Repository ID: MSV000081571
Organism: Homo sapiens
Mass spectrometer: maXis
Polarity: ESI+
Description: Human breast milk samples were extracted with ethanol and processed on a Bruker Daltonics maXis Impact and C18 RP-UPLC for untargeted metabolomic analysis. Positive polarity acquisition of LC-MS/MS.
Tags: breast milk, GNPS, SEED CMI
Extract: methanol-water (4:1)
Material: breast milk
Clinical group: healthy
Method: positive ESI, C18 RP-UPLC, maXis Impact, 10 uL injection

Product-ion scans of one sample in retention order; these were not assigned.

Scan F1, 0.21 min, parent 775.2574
138.0555, 8
168.0658, 14
204.0878, 21
261.0296, 7
263.0642, 9
264.0773, 14
267.0410, 13
272.0660, 6
283.0315, 5
327.0624, 5
345.1017, 5
353.0894, 17
354.1050, 6
362.0964, 46
365.1041, 44
366.1314, 10
387.0822, 13
388.1023, 5
435.1251, 100
487.0930, 8
489.1028, 16
490.0916, 6
491.0936, 5
539.6725, 5
550.1607, 5
556.1642, 7
609.1479, 11
610.1696, 7

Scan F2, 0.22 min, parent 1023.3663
163.0595, 13
168.0641, 13
204.0874, 31
305.0695, 13
365.1034, 20
366.1257, 18
366.1488, 16
381.0793, 13
435.1238, 16
439.1433, 54
440.1439, 13
508.1556, 69
508.6581, 20
509.6508, 13
511.6712, 83
512.1820, 37
512.6791, 25
513.1831, 25
678.1859, 24
679.1891, 11
683.2352, 13
683.7344, 11
730.2355, 95
731.2375, 15
732.2381, 16
876.3083, 10
1021.3303, 28
1023.3561, 100

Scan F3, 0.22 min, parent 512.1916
138.0566, 5
168.0627, 4
186.0746, 5
203.0540, 4
204.0904, 7
331.1010, 8
365.1048, 100
366.1121, 13
367.1098, 6
493.1542, 4

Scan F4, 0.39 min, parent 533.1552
182.0324, 32
191.0369, 50
200.0430, 18
242.0517, 5
251.0617, 4
261.0312, 7
263.0580, 32
272.0655, 46
279.0371, 13
281.0685, 21
321.0479, 14
344.0864, 15
353.0900, 39
362.0961, 100
363.1007, 8
381.0712, 5

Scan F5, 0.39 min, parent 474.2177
86.0965, 19
88.0402, 4
132.0760, 11
132.1011, 100
133.1024, 10
144.0856, 4
145.0463, 4
163.0432, 5
163.0608, 6
211.0894, 4
361.2771, 5

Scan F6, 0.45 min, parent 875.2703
353.0910, 5
362.0970, 100
363.0991, 9
533.1550, 11
533.6555, 5

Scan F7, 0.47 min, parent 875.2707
353.0901, 4
362.0965, 100
363.0977, 9
533.1544, 12
533.6539, 7

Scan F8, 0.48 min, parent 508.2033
120.0802, 100
121.0850, 7
131.0497, 6
145.0481, 4
149.0587, 6
166.0855, 68
365.1071, 18

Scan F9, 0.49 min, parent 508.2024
120.0803, 100
166.0860, 57
167.0863, 7
365.1047, 14

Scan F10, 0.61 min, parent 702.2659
145.0481, 17
163.0597, 39
263.0573, 7
272.0657, 7
281.0724, 9
325.1096, 19
343.1207, 6
344.0831, 5
353.0919, 21
362.0964, 100
363.0986, 8
365.1061, 22

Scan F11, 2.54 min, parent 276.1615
82.0635, 7
92.0504, 14
95.0658, 5
98.0624, 5
108.0451, 82
110.0592, 9
116.0682, 4
122.0755, 11
123.0780, 5
124.0870, 83
124.1257, 7
125.0690, 6
130.9994, 4
138.9868, 5
145.0232, 5
156.0112, 25
178.1062, 6
183.0101, 4
186.0312, 31
195.1092, 6
196.0849, 6
204.0451, 100
213.1136, 46
226.1279, 5
226.9269, 4
227.0984, 8
239.1425, 4
246.9611, 5

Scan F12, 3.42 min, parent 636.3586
110.0720, 50
169.1311, 19
181.0960, 28
183.1489, 52
205.1185, 31
208.1076, 53
209.0922, 28
211.1446, 36
252.1081, 73
294.1802, 48
322.1766, 43
334.1861, 21
363.2085, 48
363.7072, 19
365.2148, 26
379.1706, 27
392.2301, 27
393.2144, 48
415.2544, 25
420.2289, 100
420.7284, 53
448.2284, 59
449.2305, 16
468.7544, 41
560.3521, 23
588.3510, 53
627.3523, 29
627.8575, 19

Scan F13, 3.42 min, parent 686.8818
110.0701, 19
119.0816, 47
183.1477, 65
195.0784, 46
202.1239, 13
205.1197, 18
211.1432, 52
213.0883, 12
230.1128, 100
231.1169, 16
252.1075, 40
282.1817, 34
334.1867, 13
365.2052, 36
365.7069, 27
379.1726, 14
413.7313, 31
414.2304, 13
448.2296, 34
456.2722, 28
456.7722, 11
470.2723, 16
513.7837, 12
519.2682, 16
572.3267, 57
572.8325, 17
573.3340, 14
615.3583, 19

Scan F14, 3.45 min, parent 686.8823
110.0722, 14
119.0801, 86
140.0710, 12
183.1475, 59
195.0750, 58
202.1171, 18
205.1180, 22
211.1442, 59
230.1129, 100
231.1157, 17
252.1123, 34
282.1847, 40
298.1781, 15
308.1829, 15
334.1847, 28
351.2056, 14
365.2054, 26
365.7041, 25
379.1724, 15
413.7319, 32
448.2312, 35
456.2812, 13
519.2652, 18
572.3285, 20
572.8343, 16
587.3648, 12
615.3617, 20
666.3531, 13

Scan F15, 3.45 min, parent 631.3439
115.0848, 10
129.1010, 50
169.1334, 22
183.1473, 48
198.1221, 22
199.1052, 20
200.1396, 14
201.1204, 11
211.1433, 72
226.1195, 100
226.1541, 41
227.1018, 40
233.0930, 11
261.0870, 21
297.1912, 27
310.2145, 23
330.1874, 18
340.1831, 27
363.1873, 21
425.2808, 16
434.2227, 16
452.2119, 22
528.2751, 10
535.3225, 31
540.3158, 21
562.3232, 19
600.2677, 11
631.3407, 22

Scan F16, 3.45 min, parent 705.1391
113.0725, 7
130.1082, 8
152.1654, 7
183.1462, 15
185.0923, 8
211.1397, 12
212.1657, 7
226.1224, 8
226.1540, 10
229.1523, 100
230.1115, 8
230.1570, 21
239.1129, 7
264.0872, 7
356.2021, 7
410.6926, 7
422.7834, 7
475.7759, 7
484.2878, 7
513.3160, 7
556.0035, 8
559.6885, 7
582.3301, 7
586.5451, 7
618.3605, 6
634.6931, 7
684.3386, 6
692.7144, 9

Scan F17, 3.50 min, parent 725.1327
183.1462, 16
229.1532, 100
230.1575, 13
365.2343, 4
692.3727, 4
692.7255, 6

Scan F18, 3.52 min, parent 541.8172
104.0506, 9
116.0693, 22
129.1003, 16
167.0259, 8
171.1142, 14
181.0976, 12
197.1284, 9
199.1061, 12
226.7870, 7
229.1006, 8
255.0522, 7
266.1882, 7
270.1465, 8
276.0036, 7
328.1681, 11
329.1750, 7
353.2162, 7
396.2298, 13
414.2571, 7
419.2489, 8
421.6977, 7
422.9407, 7
438.3143, 10
441.2672, 7
455.4668, 7
533.7163, 8
539.3007, 100
540.3076, 40

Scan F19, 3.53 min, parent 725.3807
102.0531, 5
138.0852, 5
157.1065, 4
183.0784, 5
183.1490, 6
193.1165, 5
226.1569, 5
229.1548, 100
240.1060, 5
296.1177, 5
297.1035, 5
297.1455, 7
339.2334, 8
382.9497, 5
390.1349, 4
423.2824, 5
431.2952, 12
467.5726, 5
498.8101, 6
515.9842, 5
660.3124, 5
678.2725, 5
715.4004, 7
715.7205, 8
721.8107, 5

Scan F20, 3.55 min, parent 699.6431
129.1035, 17
169.1317, 23
171.1472, 51
172.1499, 10
175.1146, 10
181.0996, 11
183.1506, 10
197.1274, 15
198.1241, 33
199.1069, 9
199.1436, 100
200.1435, 17
211.1428, 21
217.1333, 11
226.1208, 58
226.1542, 17
227.1073, 39
261.0896, 17
297.1907, 18
340.1900, 17
451.2210, 13
452.2098, 16
600.2764, 15
624.3459, 15
682.3898, 15
682.8873, 9
683.8843, 10
688.7022, 12

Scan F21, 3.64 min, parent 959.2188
183.1479, 23
211.1440, 29
212.1474, 6
286.1749, 100
287.1773, 15
858.4029, 8
858.9178, 5

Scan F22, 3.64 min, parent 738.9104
147.1127, 19
169.1345, 10
183.1488, 47
197.1267, 16
198.1219, 22
211.1442, 100
212.1455, 11
226.1181, 90
226.1513, 11
227.0999, 22
244.1656, 90
245.1680, 15
261.0879, 7
282.2141, 7
310.2140, 19
311.2139, 11
340.1860, 23
343.2267, 9
374.1707, 7
452.2114, 14
535.3227, 10
584.3096, 36
584.8069, 24
585.3052, 10
600.2719, 22
696.3292, 7
699.3387, 27
738.9082, 100

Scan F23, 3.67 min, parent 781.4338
115.0860, 11
129.1010, 20
169.1324, 45
171.1481, 55
172.1515, 10
185.1627, 7
197.1271, 19
198.1228, 35
199.1068, 15
199.1431, 100
200.1463, 12
211.1435, 18
226.1178, 95
226.1541, 18
227.1016, 42
310.2088, 8
312.2275, 20
340.1862, 36
374.1728, 9
452.2105, 10
559.2983, 10
565.2986, 7
654.3479, 10
654.5968, 9
687.3948, 8
699.3331, 8
731.6453, 10
731.9006, 8

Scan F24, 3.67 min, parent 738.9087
129.1016, 7
169.1351, 15
183.1477, 25
197.1262, 7
198.1248, 13
211.1428, 100
226.1179, 56
226.1624, 6
227.1064, 19
244.1649, 74
245.1686, 13
310.2103, 20
340.1864, 17
343.2326, 12
423.2278, 9
437.7551, 6
451.2209, 8
452.2161, 12
471.2355, 7
565.3052, 7
584.3052, 22
584.8127, 12
585.3133, 7
600.2687, 24
601.2720, 12
633.8427, 10
699.3358, 20
738.9036, 57

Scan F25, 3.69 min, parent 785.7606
115.0857, 11
136.0751, 32
169.1327, 67
170.1344, 11
171.1478, 11
185.1645, 55
186.1671, 11
197.1285, 37
198.1232, 37
199.1060, 13
199.1407, 12
213.1597, 32
226.1179, 100
226.1525, 20
227.1019, 57
283.1284, 18
310.2092, 18
340.1855, 43
452.2155, 15
600.2681, 15
649.3358, 28
649.6658, 23
649.9999, 29
714.7040, 26
715.0390, 14
715.3739, 32
715.7067, 11
740.4297, 19

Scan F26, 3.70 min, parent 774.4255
129.0999, 15
169.1329, 13
183.1497, 28
197.1250, 15
198.1281, 16
201.1199, 11
211.1440, 69
212.1479, 11
218.1476, 13
226.1181, 31
226.1547, 42
227.1037, 18
310.2095, 11
315.2031, 45
325.1825, 10
340.1774, 11
414.2708, 12
422.2436, 9
452.2112, 30
507.2971, 10
582.2630, 9
600.2764, 17
601.2826, 11
619.8201, 14
620.3380, 13
699.3445, 9
769.5156, 11
774.4290, 100

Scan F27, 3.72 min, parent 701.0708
101.0695, 22
166.0483, 19
169.0997, 24
169.1325, 46
171.1463, 29
183.1480, 27
197.1258, 48
198.1233, 59
199.1413, 23
200.1035, 77
201.0870, 77
208.1071, 18
211.1467, 27
226.1188, 100
227.1003, 56
233.1285, 29
268.1648, 42
269.1722, 20
339.1973, 21
340.1767, 23
354.1781, 88
367.2310, 29
414.2369, 22
453.2422, 39
549.3433, 23
552.3153, 25
659.3714, 22
677.3957, 41

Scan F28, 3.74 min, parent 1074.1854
157.0832, 5
176.0376, 5
183.1461, 7
198.1233, 5
211.1421, 12
286.1761, 100
287.1756, 10
444.6981, 5
545.1975, 6
658.2780, 5
744.2866, 5
760.3700, 8
774.6475, 5
826.8183, 7
838.0223, 5
844.0780, 5
845.3812, 8
896.7172, 7
942.5306, 5
946.1013, 5
946.8267, 7
964.0814, 5
978.8035, 6
979.4777, 10
979.7859, 5
997.9120, 5
1006.5384, 5
1008.4634, 5

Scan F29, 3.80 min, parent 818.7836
136.0740, 12
169.1324, 33
171.1492, 57
197.1284, 20
198.1236, 19
199.1435, 100
200.1458, 9
211.1446, 16
226.1170, 70
226.1534, 11
227.1036, 23
267.2048, 7
283.1285, 14
310.2158, 8
312.2270, 23
340.1868, 18
452.2177, 12
600.2713, 7
649.3340, 12
649.6711, 12
699.3395, 8
714.7117, 12
715.0382, 18
715.3777, 8
740.4307, 13
752.3996, 9
752.7379, 10
753.0698, 12

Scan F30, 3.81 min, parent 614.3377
115.0851, 14
129.1007, 27
136.0758, 44
169.1302, 20
171.1482, 53
191.1446, 13
197.1252, 28
198.1211, 40
199.1067, 46
199.1434, 84
211.1446, 22
215.1384, 13
217.1655, 12
226.1184, 96
226.1551, 41
227.1020, 100
284.1298, 15
296.1965, 12
310.2092, 16
312.2289, 23
340.1916, 35
358.1408, 13
374.1713, 13
395.2702, 12
409.2804, 26
480.3487, 15
508.3447, 27
600.2721, 18
